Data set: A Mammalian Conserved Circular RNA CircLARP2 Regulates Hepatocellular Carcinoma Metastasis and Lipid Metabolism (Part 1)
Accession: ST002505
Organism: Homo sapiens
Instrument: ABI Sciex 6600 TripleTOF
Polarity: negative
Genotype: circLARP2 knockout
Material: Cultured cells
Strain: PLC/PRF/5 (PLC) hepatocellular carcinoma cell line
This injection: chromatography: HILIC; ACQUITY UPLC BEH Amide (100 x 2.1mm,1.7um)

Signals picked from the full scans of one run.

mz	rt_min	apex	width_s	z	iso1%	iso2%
1494.0971	11.00	2.6e5	5	-	-	-
1516.1380	11.01	6.8e5	12	1	120	-
872.4993	11.03	5.1e5	7	-	-	-
1555.1484	11.03	4.0e5	11	1	84	-
1480.1351	11.03	3.9e5	5	1	82	-
367.3592	11.03	3.6e5	5	-	-	-
1495.1017	11.05	3.0e5	8	-	-	-
231.9320	11.05	2.9e5	24	-	-	-
1475.5026	11.05	2.3e5	5	1	115	-
1463.5054	11.05	1.8e5	5	-	-	-
1506.1520	11.06	1.0e6	6	1	86	-
880.6089	11.06	9.6e5	7	1	55	-
779.5629	11.06	2.6e5	6	-	-	-
796.5886	11.08	1.2e6	9	1	53	-
873.6735	11.08	9.3e5	5	1	50	-
1600.1945	11.08	6.9e5	6	1	82	46
1537.1587	11.08	6.6e5	5	-	-	-
1626.9534	11.08	3.6e5	6	1	85	-
780.5948	11.08	2.9e5	24	-	-	-
1539.1602	11.08	2.6e5	5	-	-	-
788.9861	11.10	7.0e5	7	-	-	-
827.6036	11.10	4.0e5	14	-	-	-
847.6585	11.10	3.3e5	8	-	-	-
918.5423	11.10	3.1e5	4	-	-	-
1626.2018	11.10	1.9e5	4	-	-	-
884.6329	11.11	5.4e5	9	-	-	-
886.5832	11.11	5.4e5	8	1	71	-
1574.1687	11.11	4.1e5	14	-	-	-
1379.8457	11.11	3.9e5	8	1	65	-
788.1623	11.11	3.7e5	9	-	-	-
729.5097	11.11	3.1e5	7	-	-	-
1610.2106	11.11	3.0e5	6	1	87	-
1583.1838	11.11	2.6e5	6	1	156	-
1631.2006	11.11	2.2e5	5	-	-	-
596.5289	11.11	1.4e5	5	-	-	-
1558.1838	11.13	9.1e5	7	1	117	-
1588.1956	11.13	8.9e5	7	1	89	-
1253.7596	11.13	3.9e5	5	1	77	-
1619.2073	11.13	2.5e5	5	-	-	-
818.1534	11.13	1.9e5	7	-	-	-
802.6010	11.14	1.1e6	7	-	-	-
538.5222	11.14	1.0e6	8	1	52	-
704.5261	11.14	9.3e5	10	1	44	-
892.6460	11.14	8.1e5	9	1	69	-
1315.0778	11.14	2.2e5	4	-	-	-
464.3163	11.14	1.9e5	7	-	-	-
842.5351	11.16	1.1e6	9	1	57	-
1548.1454	11.16	8.4e5	7	1	84	-
1575.1704	11.16	5.3e5	12	1	88	-
1592.2073	11.16	4.5e5	16	1	65	-
1603.2068	11.16	3.0e5	15	-	-	-
1615.2117	11.16	2.8e5	7	-	-	-
882.5860	11.16	2.6e5	11	1	71	-
1544.1519	11.18	8.3e5	5	1	82	52
1539.1871	11.18	6.9e5	6	-	-	-
1463.1291	11.18	5.8e5	6	-	-	-
1550.1001	11.18	5.3e5	4	1	120	-
1484.1688	11.18	5.0e5	6	1	107	-
832.5677	11.18	4.4e5	8	1	67	-
822.6063	11.18	4.3e5	11	-	-	-
774.9318	11.18	3.7e5	5	-	-	-
912.5988	11.18	3.0e5	18	-	-	-
852.6140	11.18	2.7e5	10	-	-	-
1235.8045	11.19	8.7e5	8	1	87	31
841.6532	11.19	6.8e5	7	1	72	-
1525.1522	11.19	3.2e5	6	-	-	-
255.2334	11.19	1.9e5	11	-	-	-
1590.2102	11.21	8.1e5	12	1	117	-
1560.1984	11.22	1.1e6	13	1	85	-
1496.1432	11.22	1.1e6	13	1	76	43
1489.1446	11.24	8.9e5	13	-	-	-
1165.7639	11.24	2.6e5	5	-	-	-
1547.1651	11.24	2.5e5	10	-	-	-
791.0055	11.26	1.1e6	7	1	51	-
920.5580	11.26	4.2e5	15	-	-	-
271.2106	11.26	3.9e5	5	-	-	-
1551.1809	11.26	3.2e5	14	-	-	-
808.5986	11.26	1.6e5	7	-	-	-
596.4745	11.27	1.1e6	7	1	44	-
1050.6799	11.27	4.9e5	6	1	75	-
783.5671	11.27	1.9e5	7	-	-	-
828.6162	11.29	7.3e5	17	1	68	-
790.1670	11.29	4.9e5	5	-	-	-
915.6006	11.29	3.8e5	7	1	89	-
1476.1441	11.29	2.7e5	8	-	-	-
1526.1628	11.29	2.2e5	10	1	91	-
874.5628	11.29	2.0e5	9	-	-	-
790.2108	11.31	7.4e5	8	1	47	-
1586.2155	11.31	5.4e5	9	1	98	-
921.5609	11.31	2.9e5	11	-	-	-
1523.1648	11.32	1.1e6	10	1	50	-
1150.7505	11.32	1.0e6	6	1	54	27
1604.1892	11.32	5.3e5	13	1	123	-
550.5226	11.32	4.0e5	5	1	47	-
1548.1784	11.34	5.5e5	8	1	77	71
1024.6655	11.34	2.6e5	6	-	-	-
816.1931	11.34	2.2e5	6	-	-	-
929.6169	11.34	2.1e5	6	-	-	-
704.5260	11.35	5.1e5	8	1	50	-
1514.1564	11.35	3.8e5	16	1	96	-
1612.2304	11.35	3.8e5	6	1	78	-
1630.2052	11.35	3.2e5	8	1	70	-
926.5767	11.35	3.1e5	9	-	-	-
1217.7924	11.35	3.0e5	10	1	67	-
781.6001	11.35	2.7e5	6	-	-	-
854.6313	11.35	2.0e5	12	-	-	-
623.4931	11.35	1.7e5	6	-	-	-
909.6011	11.35	1.5e5	5	-	-	-
1124.7355	11.37	8.4e5	7	1	55	20
959.5296	11.37	7.5e5	9	2	84	-
716.5624	11.37	5.3e5	9	1	44	-
819.5864	11.37	4.3e5	8	-	-	-
538.5223	11.37	3.6e5	7	1	35	-
876.6162	11.37	3.2e5	7	1	52	-
904.6053	11.37	2.6e5	6	-	-	-
578.5175	11.37	2.3e5	7	-	-	-
1578.1976	11.37	2.2e5	4	-	-	-
882.5845	11.37	1.7e5	8	-	-	-
1466.9145	11.39	9.6e5	7	1	78	36
762.5451	11.39	6.9e5	5	1	46	-
1421.1188	11.39	2.5e5	5	-	-	-
810.6064	11.39	1.9e5	7	-	-	-
1574.1913	11.39	1.2e5	5	-	-	-
891.5990	11.40	1.0e6	8	1	55	21
860.5457	11.40	3.3e5	6	1	61	-
1191.7810	11.40	1.7e5	4	-	-	-
872.5672	11.40	1.5e5	4	-	-	-
1603.2085	11.40	1.2e5	7	-	-	-
826.6003	11.42	6.6e5	8	1	49	-
932.6412	11.42	6.4e5	9	1	62	-
836.5456	11.42	5.8e5	7	1	45	-
828.5764	11.42	4.4e5	17	1	49	-
1444.0858	11.42	2.4e5	10	1	102	-
743.5087	11.42	2.2e5	4	-	-	-
1501.1421	11.42	1.8e5	5	1	93	-
722.5139	11.42	1.7e5	11	-	-	-
906.6266	11.44	5.6e5	6	1	55	-
1440.8990	11.44	4.8e5	6	1	98	47
1376.0536	11.44	3.5e5	7	1	86	53
1494.0950	11.44	2.9e5	5	1	82	-
852.6142	11.44	2.0e5	14	-	-	-
1472.1517	11.45	8.6e5	12	1	97	48
801.5748	11.45	3.4e5	7	-	-	-
924.5969	11.45	1.9e5	7	-	-	-
1176.7669	11.47	9.5e5	7	1	71	28
830.4912	11.47	8.8e5	11	1	37	-
1470.0953	11.47	6.6e5	10	1	110	-
796.5870	11.47	5.0e5	8	1	37	-
700.8485	11.47	4.2e5	6	-	-	-
701.1952	11.47	4.0e5	8	-	-	-
836.5062	11.47	3.2e5	11	1	55	-
743.5802	11.47	1.9e5	19	-	-	-
844.6500	11.47	1.5e5	7	-	-	-
1432.0805	11.49	1.1e6	7	1	92	36
1424.0508	11.49	9.2e5	8	1	73	37
739.5499	11.49	8.6e5	18	-	-	-
890.6334	11.49	7.7e5	9	1	55	-
798.5308	11.49	4.9e5	8	1	39	-
1512.1416	11.49	4.5e5	8	1	107	-
714.5445	11.49	3.3e5	17	1	36	-
436.2845	11.49	3.1e5	8	-	-	-
1461.1182	11.49	3.1e5	5	-	-	-
784.4938	11.49	2.1e5	8	-	-	-
1263.8340	11.49	1.7e5	6	-	-	-
1486.1284	11.49	1.3e5	12	-	-	-
622.5439	11.49	1.2e5	5	-	-	-
281.2494	11.50	7.4e5	10	-	-	-
1458.0989	11.50	6.1e5	6	1	97	66
231.9319	11.50	3.5e5	17	-	-	-
1474.0625	11.50	2.7e5	5	1	102	-
824.5444	11.50	1.8e5	9	-	-	-
700.1936	11.52	1.0e6	11	-	-	-
700.8866	11.52	6.4e5	12	1	43	-
1434.1226	11.52	3.2e5	9	1	81	-
1427.0639	11.52	2.1e5	7	-	-	-
233.1550	11.52	1.6e5	16	-	-	-
818.5347	11.53	1.1e6	9	1	57	18
1502.0980	11.53	5.8e5	6	1	86	83
1478.9161	11.53	4.5e5	6	1	49	-
750.1746	11.53	3.0e5	9	-	-	-
293.1768	11.53	2.2e5	8	-	-	-
786.6118	11.53	1.7e5	8	-	-	-
771.5312	11.53	1.6e5	13	-	-	-
236.1056	11.53	1.0e5	16	-	-	-
788.5505	11.55	1.1e6	23	-	-	-
718.5784	11.55	6.1e5	10	1	51	-
934.6589	11.55	4.5e5	14	1	75	-
1498.1562	11.55	3.5e5	11	1	59	-
1450.0644	11.55	3.0e5	7	1	92	-
1496.1234	11.55	3.0e5	10	-	-	-
726.1954	11.55	3.0e5	8	-	-	-
1528.1186	11.55	2.9e5	5	-	-	-
1520.1167	11.55	2.6e5	4	1	65	-
1367.8470	11.55	2.4e5	8	-	-	-
880.5069	11.55	1.8e5	7	-	-	-
217.7655	11.55	1.8e5	12	-	-	-
282.2529	11.55	1.5e5	11	-	-	-
864.6152	11.57	9.3e5	8	1	67	-
1455.0980	11.57	9.0e5	9	1	37	-
1462.1294	11.57	5.2e5	6	1	98	45
